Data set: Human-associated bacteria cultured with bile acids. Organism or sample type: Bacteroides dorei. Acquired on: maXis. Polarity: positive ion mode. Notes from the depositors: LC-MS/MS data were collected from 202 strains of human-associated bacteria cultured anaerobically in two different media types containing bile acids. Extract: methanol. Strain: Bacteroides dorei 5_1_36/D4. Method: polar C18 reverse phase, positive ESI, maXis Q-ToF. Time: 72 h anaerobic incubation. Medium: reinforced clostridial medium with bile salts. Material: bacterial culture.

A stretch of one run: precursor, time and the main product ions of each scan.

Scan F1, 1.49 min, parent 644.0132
m/z | 110.074 | 152.058 | 175.104 | 231.108 | 244.097 | 255.113 | 276.159 | 308.994 | 379.235 | 402.349 | 445.136 | 457.203 | 458.159 | 466.048 | 486.217 | 488.229 | 509.099 | 572.521 | 602.051 | 602.293 | 642.299 | 644.006
rel_int | 1885 | 1366 | 1394 | 1421 | 1612 | 1586 | 1421 | 2242 | 1804 | 2324 | 1586 | 2186 | 1558 | 1421 | 3143 | 2077 | 1448 | 2077 | 1777 | 1394 | 2570 | 10000

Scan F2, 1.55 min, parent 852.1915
m/z | 86.096 | 136.077 | 185.172 | 229.155 | 230.159 | 231.170 | 232.175 | 233.173 | 323.079 | 337.142 | 412.247 | 430.250 | 437.033 | 516.141 | 528.227 | 542.185 | 563.244 | 592.198 | 599.186 | 622.028 | 623.031 | 780.708
rel_int | 2664 | 122 | 282 | 10000 | 1055 | 5742 | 686 | 208 | 134 | 120 | 122 | 146 | 127 | 153 | 139 | 196 | 134 | 127 | 153 | 1606 | 363 | 136

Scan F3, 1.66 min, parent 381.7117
m/z | 110.071 | 112.088 | 116.073 | 119.049 | 129.102 | 136.075 | 147.042 | 156.076 | 181.095 | 188.058 | 215.138 | 217.127 | 221.130 | 234.066 | 239.119 | 240.134 | 252.073 | 286.143 | 343.175 | 367.207 | 368.193 | 380.194
rel_int | 947 | 783 | 714 | 2057 | 3503 | 10000 | 1334 | 2996 | 835 | 955 | 4141 | 1368 | 800 | 775 | 1119 | 1816 | 6323 | 723 | 1127 | 921 | 800 | 1161

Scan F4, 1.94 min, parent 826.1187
m/z | 146.059 | 188.071 | 189.073 | 205.097 | 206.101 | 477.989 | 540.003 | 622.028 | 623.029 | 624.035
rel_int | 282 | 3372 | 431 | 1434 | 127 | 183 | 130 | 10000 | 1296 | 194

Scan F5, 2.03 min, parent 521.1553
m/z | 102.056 | 129.104 | 130.047 | 141.100 | 146.027 | 148.024 | 148.063 | 159.094 | 188.073 | 212.131 | 217.064 | 230.140 | 241.086 | 242.139 | 244.127 | 245.057 | 259.093 | 263.177 | 291.169 | 301.161 | 435.223 | 465.245
rel_int | 1572 | 1403 | 1147 | 1600 | 10000 | 2379 | 1855 | 1119 | 1501 | 2096 | 3711 | 2690 | 1473 | 1232 | 1558 | 2607 | 4023 | 1671 | 1898 | 1643 | 1332 | 1246

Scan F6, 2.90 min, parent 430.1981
m/z | 84.046 | 84.080 | 86.096 | 159.094 | 172.136 | 249.148 | 261.128 | 270.133 | 307.138 | 310.160 | 311.158 | 318.137 | 330.140 | 365.681 | 380.664 | 381.166 | 381.673 | 407.196 | 407.694 | 423.186 | 424.191 | 430.199
rel_int | 1101 | 707 | 1064 | 692 | 618 | 565 | 1168 | 900 | 767 | 5571 | 677 | 625 | 945 | 707 | 10000 | 2939 | 2113 | 625 | 967 | 1034 | 595 | 6616

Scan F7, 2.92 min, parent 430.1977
m/z | 86.096 | 260.136 | 261.139 | 269.137 | 287.155 | 310.161 | 310.661 | 316.144 | 319.150 | 330.143 | 357.167 | 357.656 | 365.675 | 366.180 | 380.664 | 381.169 | 381.669 | 382.655 | 407.188 | 423.186 | 428.227 | 430.198
rel_int | 526 | 643 | 637 | 594 | 581 | 2124 | 1628 | 2563 | 643 | 728 | 539 | 716 | 600 | 502 | 10000 | 2742 | 643 | 575 | 612 | 483 | 520 | 3892

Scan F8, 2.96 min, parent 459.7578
m/z | 120.082 | 157.132 | 169.137 | 170.098 | 171.148 | 183.074 | 195.148 | 197.100 | 310.169 | 312.674 | 332.075 | 336.186 | 339.240 | 342.185 | 347.096 | 353.066 | 356.179 | 361.690 | 402.169 | 428.281 | 442.258 | 455.185
rel_int | 2134 | 1414 | 1547 | 1387 | 10000 | 1493 | 1387 | 1680 | 1653 | 2881 | 1414 | 1920 | 1733 | 2213 | 1600 | 1440 | 1813 | 1840 | 2107 | 2507 | 1947 | 1653

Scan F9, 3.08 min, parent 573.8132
m/z | 120.080 | 169.132 | 171.149 | 172.154 | 199.147 | 217.132 | 245.131 | 294.105 | 358.216 | 367.671 | 378.102 | 425.212 | 425.725 | 426.218 | 438.250 | 474.743 | 475.245 | 475.746 | 476.251 | 482.223 | 490.597 | 572.033
rel_int | 1543 | 765 | 4507 | 1288 | 3379 | 778 | 911 | 729 | 753 | 1045 | 936 | 1337 | 1458 | 2296 | 741 | 10000 | 4448 | 1482 | 960 | 753 | 887 | 741

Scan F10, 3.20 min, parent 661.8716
m/z | 84.043 | 86.097 | 148.060 | 171.078 | 199.105 | 209.090 | 245.114 | 246.117 | 296.194 | 298.183 | 342.185 | 355.162 | 373.169 | 397.248 | 398.247 | 455.262 | 468.314 | 496.310 | 497.315 | 583.326 | 584.334 | 593.367
rel_int | 655 | 2717 | 601 | 546 | 878 | 521 | 10000 | 2108 | 617 | 1079 | 521 | 500 | 500 | 2053 | 580 | 1033 | 533 | 1508 | 802 | 1697 | 1705 | 781

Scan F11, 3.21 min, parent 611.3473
m/z | 84.044 | 86.098 | 101.073 | 103.055 | 148.059 | 169.135 | 197.130 | 209.091 | 245.113 | 246.115 | 295.187 | 296.197 | 325.181 | 342.185 | 356.149 | 367.273 | 395.269 | 455.267 | 456.280 | 510.334 | 583.326 | 584.329
rel_int | 826 | 870 | 479 | 440 | 421 | 963 | 997 | 558 | 10000 | 1120 | 748 | 1565 | 421 | 636 | 401 | 660 | 739 | 856 | 548 | 450 | 1355 | 1041

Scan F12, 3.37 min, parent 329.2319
m/z | 84.958 | 87.041 | 126.058 | 132.971 | 141.090 | 150.934 | 168.103 | 170.121 | 182.119 | 187.146 | 221.946 | 225.036 | 225.080 | 226.968 | 236.161 | 246.973 | 266.812 | 267.038 | 282.917 | 308.130 | 327.252 | 329.229
rel_int | 1126 | 1313 | 1555 | 992 | 1099 | 1582 | 7666 | 2064 | 1260 | 1019 | 1072 | 1287 | 1207 | 1207 | 1234 | 1126 | 1313 | 1340 | 1528 | 1340 | 2413 | 10000

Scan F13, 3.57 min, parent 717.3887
m/z | 86.058 | 86.098 | 110.070 | 148.060 | 171.075 | 217.135 | 245.115 | 246.114 | 396.959 | 409.206 | 410.212 | 508.277 | 510.276 | 524.291 | 583.325 | 608.351 | 610.270 | 629.315 | 666.898 | 673.353 | 677.756 | 682.389
rel_int | 801 | 847 | 832 | 1110 | 878 | 817 | 10000 | 1032 | 847 | 2404 | 1710 | 2852 | 909 | 986 | 3345 | 909 | 863 | 878 | 832 | 832 | 940 | 1617

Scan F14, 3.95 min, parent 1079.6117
m/z | 86.096 | 138.053 | 241.177 | 301.167 | 340.156 | 356.234 | 376.242 | 409.204 | 473.276 | 474.287 | 475.283 | 507.215 | 508.295 | 509.275 | 509.298 | 572.336 | 607.345 | 681.191 | 696.838 | 773.083 | 841.935 | 922.657
rel_int | 568 | 483 | 511 | 530 | 682 | 511 | 938 | 1193 | 10000 | 2615 | 549 | 474 | 549 | 493 | 587 | 540 | 710 | 483 | 578 | 474 | 559 | 635

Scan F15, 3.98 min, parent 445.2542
m/z | 86.096 | 97.991 | 145.084 | 146.094 | 147.948 | 187.053 | 215.901 | 216.920 | 227.959 | 249.064 | 251.140 | 278.875 | 278.901 | 322.250 | 325.883 | 327.035 | 353.007 | 361.992 | 369.035 | 394.237 | 429.245 | 445.254
rel_int | 1071 | 1044 | 1149 | 1097 | 757 | 940 | 1018 | 757 | 809 | 887 | 783 | 914 | 1122 | 887 | 887 | 966 | 836 | 992 | 1488 | 1071 | 836 | 10000

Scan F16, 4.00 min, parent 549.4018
m/z | 90.975 | 112.087 | 155.078 | 158.094 | 187.109 | 191.096 | 195.113 | 231.043 | 247.144 | 298.815 | 307.118 | 322.952 | 336.902 | 338.293 | 345.888 | 353.128 | 372.045 | 373.068 | 494.988 | 499.191 | 531.394 | 549.406
rel_int | 1101 | 963 | 986 | 1193 | 963 | 1354 | 848 | 1101 | 803 | 757 | 780 | 917 | 986 | 1193 | 986 | 917 | 1124 | 963 | 917 | 826 | 1238 | 10000

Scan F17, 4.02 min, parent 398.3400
m/z | 115.952 | 117.960 | 125.098 | 132.977 | 133.971 | 140.067 | 171.057 | 173.053 | 203.173 | 214.911 | 239.119 | 242.917 | 246.926 | 261.133 | 276.948 | 289.938 | 292.860 | 353.962 | 360.167 | 398.344
rel_int | 725 | 539 | 613 | 502 | 1636 | 948 | 855 | 781 | 781 | 595 | 483 | 688 | 613 | 985 | 725 | 855 | 725 | 948 | 558 | 10000

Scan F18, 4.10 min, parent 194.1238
m/z | 100.938 | 103.057 | 105.069 | 107.049 | 108.054 | 109.079 | 113.940 | 135.044 | 136.044 | 154.073 | 154.940 | 167.054 | 192.100
rel_int | 875 | 1021 | 854 | 6021 | 2084 | 896 | 479 | 10000 | 771 | 1146 | 917 | 667 | 1312

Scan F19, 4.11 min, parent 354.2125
m/z | 80.950 | 95.083 | 106.074 | 131.084 | 136.061 | 137.046 | 147.113 | 149.096 | 159.119 | 173.134 | 201.006 | 202.008 | 216.027 | 217.137 | 217.169 | 221.053 | 228.123 | 233.190 | 234.189 | 245.155 | 273.147 | 287.998
rel_int | 591 | 520 | 1294 | 520 | 506 | 520 | 717 | 520 | 717 | 745 | 647 | 562 | 506 | 661 | 914 | 534 | 689 | 10000 | 2827 | 562 | 914 | 619

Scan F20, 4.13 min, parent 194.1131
m/z | 77.040 | 106.049 | 106.868 | 107.049 | 107.139 | 113.989 | 124.932 | 134.006 | 135.045 | 136.046 | 136.932 | 149.109 | 162.918 | 167.052 | 167.085 | 189.022
rel_int | 1169 | 854 | 899 | 4741 | 944 | 742 | 584 | 494 | 10000 | 1865 | 1775 | 1124 | 696 | 989 | 787 | 1124

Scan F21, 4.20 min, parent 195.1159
m/z | 81.031 | 91.053 | 98.058 | 100.074 | 107.050 | 108.051 | 110.977 | 117.000 | 123.067 | 133.930 | 135.044 | 136.047 | 136.097 | 137.024 | 138.089 | 154.075 | 181.134
rel_int | 728 | 869 | 1373 | 930 | 2910 | 1919 | 1091 | 1232 | 566 | 586 | 10000 | 1414 | 909 | 909 | 1071 | 1050 | 707

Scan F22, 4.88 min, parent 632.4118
m/z | 213.163 | 245.154 | 247.168 | 319.242 | 337.253 | 355.263 | 356.267 | 357.267 | 373.273 | 374.279 | 410.257 | 419.258 | 428.271 | 431.278 | 432.281 | 447.242 | 448.248 | 465.254 | 466.253 | 467.260 | 483.263 | 484.266
rel_int | 148 | 220 | 161 | 159 | 430 | 10000 | 2495 | 370 | 1689 | 504 | 262 | 150 | 149 | 1105 | 196 | 1519 | 333 | 2761 | 865 | 150 | 478 | 198

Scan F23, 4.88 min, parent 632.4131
m/z | 213.164 | 245.154 | 247.166 | 319.243 | 337.253 | 355.264 | 356.267 | 357.269 | 373.276 | 374.282 | 410.260 | 428.266 | 428.768 | 429.227 | 431.280 | 432.280 | 447.242 | 448.245 | 449.283 | 465.253 | 466.257 | 483.265
rel_int | 217 | 465 | 166 | 190 | 251 | 10000 | 2720 | 540 | 1918 | 389 | 283 | 194 | 173 | 312 | 2136 | 408 | 1996 | 376 | 196 | 3906 | 817 | 680

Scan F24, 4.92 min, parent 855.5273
m/z | 86.101 | 158.958 | 228.140 | 261.176 | 279.224 | 321.144 | 355.257 | 422.694 | 430.208 | 431.277 | 442.273 | 447.246 | 448.246 | 453.266 | 465.254 | 466.253 | 483.262 | 488.253 | 511.251 | 512.991 | 719.357 | 855.526
rel_int | 577 | 446 | 367 | 376 | 437 | 367 | 472 | 508 | 411 | 743 | 490 | 2213 | 648 | 1277 | 3474 | 1120 | 1111 | 367 | 403 | 376 | 481 | 10000

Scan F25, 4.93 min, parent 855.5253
m/z | 148.044 | 158.965 | 218.103 | 240.135 | 268.201 | 310.913 | 325.152 | 431.272 | 432.277 | 447.243 | 453.256 | 465.255 | 466.252 | 483.264 | 484.268 | 559.280 | 651.382 | 651.859 | 696.132 | 793.124 | 819.748 | 855.529
rel_int | 594 | 693 | 608 | 594 | 594 | 622 | 608 | 1259 | 594 | 2886 | 1259 | 5005 | 1782 | 1486 | 792 | 721 | 1273 | 608 | 637 | 679 | 637 | 10000

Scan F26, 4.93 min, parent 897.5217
m/z | 80.948 | 355.262 | 373.267 | 431.281 | 432.285 | 447.244 | 449.259 | 453.259 | 454.258 | 489.236 | 489.341 | 490.240 | 491.236 | 492.242 | 493.057 | 513.226 | 628.211 | 651.378 | 651.876 | 670.935 | 861.548 | 877.517
rel_int | 1628 | 699 | 380 | 1072 | 712 | 604 | 373 | 1907 | 869 | 10000 | 509 | 2340 | 4341 | 740 | 407 | 590 | 359 | 400 | 434 | 339 | 502 | 645

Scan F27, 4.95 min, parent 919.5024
m/z | 185.167 | 262.099 | 317.877 | 355.260 | 362.082 | 419.210 | 451.064 | 453.263 | 454.256 | 471.266 | 510.977 | 511.219 | 512.207 | 513.219 | 516.261 | 535.779 | 591.250 | 874.512 | 878.470 | 878.516 | 879.525 | 883.494
rel_int | 1080 | 1181 | 1256 | 1105 | 1809 | 1181 | 1130 | 2236 | 2236 | 1130 | 1356 | 10000 | 1080 | 3015 | 2261 | 1105 | 1206 | 1105 | 1206 | 2864 | 1282 | 1105

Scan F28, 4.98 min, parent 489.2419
m/z | 80.947 | 82.944 | 128.954 | 133.066 | 203.148 | 209.126 | 229.074 | 302.953 | 332.929 | 336.765 | 393.200 | 411.214 | 431.280 | 433.024 | 433.241 | 447.242 | 448.240 | 453.193 | 453.258 | 454.259 | 465.252 | 489.237
rel_int | 7271 | 1305 | 1087 | 1087 | 1328 | 918 | 966 | 1039 | 1014 | 1014 | 1014 | 1836 | 2004 | 1135 | 1039 | 2996 | 942 | 1111 | 10000 | 1570 | 1787 | 991

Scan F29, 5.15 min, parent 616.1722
m/z | 105.984 | 159.116 | 165.055 | 209.021 | 248.958 | 268.923 | 296.248 | 298.262 | 327.232 | 371.955 | 391.817 | 415.980 | 455.989 | 476.002 | 478.016 | 539.995 | 557.162 | 558.018 | 558.166 | 559.182 | 588.291 | 616.173
rel_int | 1813 | 1489 | 1456 | 1813 | 1619 | 1586 | 1619 | 2460 | 1748 | 1844 | 1554 | 1586 | 3884 | 3560 | 1554 | 2815 | 3462 | 1650 | 4143 | 2168 | 1748 | 10000

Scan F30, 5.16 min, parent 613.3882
m/z | 120.987 | 140.900 | 165.055 | 166.058 | 175.106 | 181.024 | 182.081 | 186.123 | 295.248 | 321.261 | 329.009 | 333.012 | 369.007 | 396.296 | 397.295 | 414.305 | 488.771 | 556.167 | 557.166 | 557.715 | 558.158 | 558.189
rel_int | 2074 | 2074 | 2394 | 2181 | 2607 | 1968 | 5850 | 2340 | 6118 | 3086 | 2074 | 2766 | 2394 | 4414 | 2874 | 3086 | 2021 | 2820 | 10000 | 2128 | 5957 | 5161

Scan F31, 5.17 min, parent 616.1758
m/z | 127.988 | 128.953 | 183.081 | 239.103 | 245.934 | 292.924 | 333.964 | 336.838 | 399.056 | 413.972 | 414.949 | 477.990 | 498.160 | 499.172 | 540.004 | 543.136 | 556.171 | 557.161 | 558.033 | 558.163 | 559.177 | 616.175
rel_int | 643 | 606 | 643 | 1075 | 890 | 717 | 593 | 606 | 606 | 630 | 704 | 1483 | 742 | 606 | 2175 | 618 | 791 | 7158 | 704 | 2869 | 828 | 10000

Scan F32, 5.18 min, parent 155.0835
m/z | 74.975 | 85.038 | 110.096 | 112.979 | 125.095 | 131.919 | 153.137 | 155.084
rel_int | 1348 | 980 | 1103 | 907 | 980 | 809 | 10000 | 686

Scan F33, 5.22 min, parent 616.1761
m/z | 169.138 | 308.896 | 309.936 | 331.968 | 340.867 | 354.166 | 469.031 | 475.984 | 477.988 | 498.155 | 499.149 | 534.302 | 540.010 | 557.162 | 558.021 | 558.168 | 570.188 | 573.163 | 596.237 | 610.290 | 614.184 | 616.178
rel_int | 294 | 331 | 276 | 270 | 312 | 276 | 294 | 319 | 823 | 625 | 288 | 294 | 589 | 3281 | 427 | 1466 | 276 | 300 | 276 | 307 | 679 | 10000

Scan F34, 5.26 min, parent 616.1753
m/z | 218.941 | 267.943 | 310.855 | 310.946 | 342.086 | 353.968 | 378.070 | 394.945 | 413.986 | 475.996 | 477.983 | 479.910 | 498.146 | 540.008 | 544.159 | 555.164 | 557.162 | 558.010 | 558.166 | 559.164 | 614.186 | 616.175
rel_int | 231 | 457 | 263 | 252 | 273 | 221 | 221 | 231 | 294 | 410 | 252 | 363 | 447 | 646 | 268 | 384 | 4624 | 646 | 1844 | 331 | 221 | 10000

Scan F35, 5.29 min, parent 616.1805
m/z | 123.991 | 125.993 | 175.028 | 246.983 | 253.131 | 289.957 | 310.939 | 328.845 | 394.002 | 411.979 | 432.286 | 457.992 | 476.000 | 477.992 | 483.309 | 513.203 | 529.046 | 540.010 | 557.166 | 558.168 | 614.181 | 616.176
rel_int | 213 | 213 | 260 | 223 | 223 | 335 | 314 | 218 | 298 | 234 | 250 | 202 | 457 | 479 | 255 | 202 | 239 | 564 | 5312 | 1323 | 654 | 10000

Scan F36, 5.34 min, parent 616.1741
m/z | 90.979 | 196.959 | 212.953 | 265.187 | 269.932 | 299.120 | 299.170 | 341.839 | 354.934 | 362.899 | 393.977 | 413.966 | 430.978 | 455.984 | 475.999 | 540.002 | 543.148 | 557.165 | 558.165 | 559.174 | 614.179 | 616.173
rel_int | 320 | 274 | 326 | 366 | 294 | 346 | 326 | 300 | 359 | 307 | 698 | 385 | 300 | 561 | 842 | 516 | 620 | 7397 | 2350 | 1515 | 1501 | 10000

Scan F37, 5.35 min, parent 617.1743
m/z | 125.991 | 269.937 | 270.983 | 287.947 | 289.949 | 331.954 | 351.962 | 373.975 | 393.970 | 411.991 | 413.974 | 415.975 | 455.988 | 475.995 | 477.990 | 540.007 | 557.165 | 558.016 | 558.163 | 614.178 | 615.181 | 617.179
rel_int | 886 | 822 | 1082 | 620 | 792 | 2986 | 1720 | 703 | 2571 | 703 | 1288 | 1406 | 1832 | 4392 | 4556 | 10000 | 5474 | 3174 | 1318 | 1342 | 1129 | 4871

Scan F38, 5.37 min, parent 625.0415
m/z | 267.943 | 289.944 | 331.955 | 351.959 | 393.973 | 413.976 | 415.972 | 455.988 | 475.994 | 477.988 | 540.007 | 541.010 | 558.017 | 622.029 | 623.032
rel_int | 108 | 105 | 178 | 173 | 406 | 214 | 256 | 309 | 300 | 410 | 1300 | 236 | 484 | 10000 | 1466

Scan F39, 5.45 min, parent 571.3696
m/z | 80.948 | 99.992 | 112.084 | 123.989 | 262.925 | 295.039 | 326.855 | 338.891 | 354.904 | 372.007 | 374.403 | 386.907 | 388.125 | 405.854 | 436.249 | 457.825 | 472.295 | 486.060 | 490.771 | 529.183 | 568.399 | 571.369
rel_int | 833 | 789 | 923 | 1036 | 721 | 586 | 721 | 1126 | 653 | 1014 | 878 | 766 | 653 | 630 | 811 | 630 | 1532 | 969 | 743 | 721 | 721 | 10000

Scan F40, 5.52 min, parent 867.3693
m/z | 84.046 | 158.962 | 184.154 | 236.930 | 268.964 | 371.232 | 421.142 | 437.187 | 449.380 | 453.167 | 453.266 | 454.169 | 455.168 | 456.851 | 530.870 | 537.309 | 580.373 | 640.331 | 671.039 | 774.119 | 793.958 | 848.190
rel_int | 511 | 792 | 491 | 521 | 501 | 411 | 431 | 671 | 541 | 10000 | 561 | 2776 | 1743 | 411 | 481 | 471 | 441 | 421 | 501 | 461 | 421 | 531

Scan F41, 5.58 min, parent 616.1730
m/z | 172.965 | 274.951 | 331.949 | 351.966 | 415.984 | 437.196 | 475.994 | 477.990 | 498.152 | 540.002 | 544.166 | 555.162 | 556.772 | 557.163 | 558.015 | 558.166 | 572.142 | 574.946 | 586.167 | 588.168 | 614.187 | 616.177
rel_int | 362 | 325 | 442 | 362 | 374 | 442 | 349 | 325 | 1558 | 1876 | 411 | 583 | 380 | 7437 | 693 | 1937 | 1097 | 356 | 319 | 313 | 1011 | 10000

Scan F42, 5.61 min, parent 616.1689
m/z | 214.899 | 277.006 | 315.058 | 348.927 | 351.957 | 380.865 | 393.972 | 415.961 | 477.996 | 499.161 | 513.121 | 540.002 | 543.159 | 545.159 | 555.174 | 557.163 | 558.167 | 559.176 | 563.031 | 572.142 | 614.172 | 616.177
rel_int | 293 | 377 | 307 | 377 | 391 | 321 | 321 | 370 | 405 | 307 | 335 | 837 | 314 | 426 | 691 | 4739 | 2135 | 482 | 419 | 377 | 530 | 10000

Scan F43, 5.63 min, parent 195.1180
m/z | 95.049 | 107.049 | 116.881 | 116.934 | 135.045 | 135.092 | 136.048 | 139.998 | 142.067 | 154.070 | 179.099
rel_int | 2109 | 5830 | 521 | 1185 | 10000 | 1682 | 1090 | 663 | 900 | 1304 | 853

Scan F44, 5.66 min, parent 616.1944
m/z | 286.934 | 289.954 | 300.981 | 331.958 | 393.973 | 413.982 | 415.976 | 455.969 | 475.992 | 477.991 | 496.004 | 520.002 | 540.005 | 555.171 | 556.177 | 557.164 | 558.014 | 558.165 | 559.164 | 572.148 | 573.151 | 614.171
rel_int | 409 | 499 | 394 | 692 | 625 | 655 | 424 | 558 | 529 | 937 | 447 | 476 | 3082 | 788 | 878 | 10000 | 1243 | 3043 | 707 | 1674 | 439 | 1124

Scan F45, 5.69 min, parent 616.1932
m/z | 163.069 | 210.849 | 267.941 | 270.016 | 291.941 | 331.954 | 332.962 | 352.945 | 393.963 | 394.893 | 410.156 | 455.979 | 478.009 | 498.148 | 515.227 | 539.995 | 557.163 | 557.231 | 558.167 | 559.176 | 572.152 | 614.168
rel_int | 853 | 651 | 992 | 636 | 822 | 775 | 760 | 651 | 1163 | 744 | 698 | 651 | 977 | 682 | 822 | 2930 | 10000 | 900 | 3489 | 915 | 1303 | 1240

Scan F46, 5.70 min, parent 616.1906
m/z | 194.933 | 208.970 | 274.926 | 289.940 | 333.948 | 393.969 | 475.996 | 477.993 | 498.161 | 540.005 | 543.151 | 555.165 | 556.132 | 557.165 | 558.032 | 558.167 | 558.975 | 559.158 | 560.168 | 572.168 | 574.176 | 614.176
rel_int | 482 | 500 | 764 | 1274 | 664 | 1410 | 509 | 1064 | 1028 | 2948 | 564 | 864 | 537 | 10000 | 673 | 4711 | 719 | 910 | 810 | 628 | 737 | 1319

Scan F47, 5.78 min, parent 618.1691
m/z | 168.005 | 247.929 | 269.934 | 290.932 | 292.924 | 331.956 | 351.957 | 353.959 | 393.975 | 413.980 | 415.974 | 416.959 | 455.991 | 457.984 | 475.995 | 477.992 | 494.005 | 540.008 | 557.168 | 558.015 | 558.163 | 616.177
rel_int | 562 | 479 | 627 | 520 | 529 | 1490 | 801 | 553 | 1589 | 1296 | 1127 | 537 | 2175 | 830 | 2336 | 4199 | 557 | 10000 | 2192 | 3291 | 880 | 7988

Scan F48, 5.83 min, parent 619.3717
m/z | 125.990 | 269.941 | 289.944 | 290.930 | 331.957 | 351.959 | 353.952 | 393.969 | 413.974 | 415.975 | 455.990 | 457.984 | 475.992 | 477.988 | 540.006 | 541.007 | 557.165 | 558.017 | 558.170 | 616.176 | 617.176 | 619.376
rel_int | 693 | 558 | 865 | 823 | 938 | 616 | 565 | 1390 | 1748 | 1134 | 1750 | 1057 | 2200 | 3533 | 10000 | 903 | 1257 | 4512 | 637 | 3318 | 1827 | 632

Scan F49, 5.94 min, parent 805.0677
m/z | 357.278 | 415.282 | 416.286 | 417.289 | 433.293 | 434.297 | 608.419 | 608.922
rel_int | 223 | 10000 | 2118 | 236 | 1650 | 308 | 225 | 126

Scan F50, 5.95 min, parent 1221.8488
m/z | 431.255 | 437.263 | 438.267 | 439.265 | 455.271 | 456.280 | 757.510 | 810.541 | 823.536 | 824.544 | 825.544 | 826.548 | 827.534 | 828.536 | 829.556 | 830.560 | 831.563 | 832.557
rel_int | 113 | 7485 | 2124 | 124 | 186 | 115 | 186 | 126 | 326 | 1101 | 1892 | 490 | 206 | 188 | 10000 | 6602 | 1334 | 195

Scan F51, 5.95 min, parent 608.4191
m/z | 95.087 | 131.084 | 135.115 | 147.117 | 221.152 | 243.208 | 247.163 | 275.199 | 357.278 | 358.280 | 359.287 | 394.262 | 403.263 | 404.292 | 412.275 | 431.248 | 432.253 | 437.934 | 449.257 | 450.261 | 467.266 | 590.429
rel_int | 254 | 384 | 229 | 405 | 342 | 314 | 508 | 419 | 10000 | 2407 | 338 | 374 | 462 | 247 | 532 | 1897 | 441 | 219 | 2037 | 793 | 1847 | 219

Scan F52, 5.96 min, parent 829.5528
m/z | 221.161 | 357.214 | 413.260 | 415.275 | 416.285 | 432.251 | 433.226 | 436.253 | 437.194 | 437.264 | 438.268 | 439.199 | 439.268 | 455.273 | 513.312 | 563.204 | 564.212 | 580.176 | 599.348 | 774.450 | 825.547 | 829.561
rel_int | 181 | 199 | 174 | 301 | 188 | 254 | 279 | 203 | 2362 | 10000 | 2217 | 159 | 453 | 511 | 243 | 275 | 149 | 174 | 149 | 156 | 275 | 699

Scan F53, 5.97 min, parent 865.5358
m/z | 80.947 | 82.946 | 278.926 | 357.301 | 431.244 | 436.040 | 437.262 | 438.433 | 449.256 | 456.271 | 471.219 | 473.242 | 474.246 | 475.168 | 475.238 | 476.233 | 477.238 | 655.856 | 750.147 | 824.548 | 826.550 | 828.338
rel_int | 725 | 1405 | 305 | 351 | 435 | 489 | 2703 | 359 | 679 | 282 | 481 | 10000 | 3389 | 282 | 4749 | 984 | 305 | 328 | 298 | 992 | 290 | 405

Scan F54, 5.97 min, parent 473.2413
m/z | 79.019 | 80.948 | 82.945 | 137.129 | 147.040 | 283.103 | 307.117 | 392.880 | 395.229 | 403.778 | 413.236 | 415.279 | 422.746 | 431.240 | 432.231 | 433.276 | 437.262 | 438.264 | 439.272 | 449.249 | 467.262 | 469.102
rel_int | 1108 | 10000 | 4187 | 887 | 985 | 1182 | 1010 | 1182 | 1232 | 837 | 5493 | 7612 | 936 | 3301 | 985 | 1453 | 8447 | 3374 | 862 | 2142 | 1503 | 1232

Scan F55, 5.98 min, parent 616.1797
m/z | 101.059 | 101.074 | 164.927 | 247.899 | 247.935 | 329.950 | 351.958 | 411.202 | 437.268 | 438.277 | 477.994 | 495.235 | 498.152 | 499.161 | 540.011 | 557.166 | 558.021 | 558.163 | 559.184 | 614.130 | 614.183 | 616.176
rel_int | 268 | 319 | 402 | 287 | 281 | 345 | 568 | 441 | 1066 | 345 | 1143 | 421 | 524 | 441 | 798 | 5117 | 517 | 1909 | 319 | 313 | 1405 | 10000

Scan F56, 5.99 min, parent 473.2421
m/z | 80.947 | 82.945 | 99.077 | 292.898 | 357.279 | 364.152 | 395.211 | 396.243 | 413.184 | 413.236 | 415.234 | 415.274 | 431.250 | 432.246 | 433.295 | 437.261 | 438.266 | 439.282 | 449.256 | 450.256 | 456.278 | 473.241
rel_int | 10000 | 3765 | 952 | 769 | 607 | 749 | 1133 | 1174 | 627 | 1255 | 709 | 3320 | 6074 | 830 | 2247 | 3643 | 1680 | 1316 | 2186 | 1396 | 709 | 2854

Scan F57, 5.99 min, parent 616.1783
m/z | 195.142 | 200.070 | 312.024 | 351.949 | 393.968 | 415.282 | 438.275 | 487.149 | 498.143 | 499.161 | 531.212 | 553.175 | 555.177 | 556.192 | 557.165 | 558.163 | 559.172 | 572.145 | 578.180 | 579.567 | 614.178 | 616.178
rel_int | 357 | 195 | 215 | 254 | 259 | 464 | 386 | 347 | 244 | 278 | 225 | 239 | 371 | 220 | 3728 | 2296 | 479 | 274 | 215 | 225 | 762 | 10000

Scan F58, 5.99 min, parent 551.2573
m/z | 140.071 | 153.090 | 158.091 | 162.912 | 264.964 | 355.179 | 357.284 | 382.006 | 413.233 | 415.280 | 416.284 | 419.252 | 431.247 | 437.266 | 438.275 | 454.703 | 455.272 | 460.218 | 467.257 | 475.178 | 527.310 | 538.236
rel_int | 966 | 736 | 736 | 874 | 568 | 583 | 997 | 568 | 583 | 1549 | 522 | 583 | 537 | 10000 | 2898 | 522 | 613 | 613 | 583 | 598 | 598 | 767

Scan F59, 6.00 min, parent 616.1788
m/z | 247.940 | 311.949 | 413.982 | 437.270 | 438.277 | 475.997 | 477.991 | 497.217 | 498.148 | 499.165 | 540.005 | 543.137 | 555.172 | 556.160 | 556.544 | 557.163 | 558.023 | 558.169 | 559.209 | 571.162 | 614.182 | 616.177
rel_int | 209 | 205 | 477 | 746 | 264 | 345 | 724 | 217 | 699 | 273 | 967 | 332 | 307 | 320 | 209 | 4475 | 311 | 2169 | 213 | 222 | 793 | 10000

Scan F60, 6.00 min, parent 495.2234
m/z | 110.072 | 128.954 | 158.962 | 216.918 | 220.928 | 240.993 | 251.158 | 330.760 | 339.159 | 367.843 | 373.305 | 386.845 | 407.115 | 411.203 | 419.277 | 426.718 | 437.268 | 438.276 | 449.256 | 452.306 | 461.276 | 465.264
rel_int | 1151 | 986 | 1737 | 728 | 704 | 1010 | 775 | 1127 | 845 | 916 | 1151 | 798 | 681 | 2136 | 751 | 2019 | 10000 | 1385 | 986 | 822 | 939 | 1104
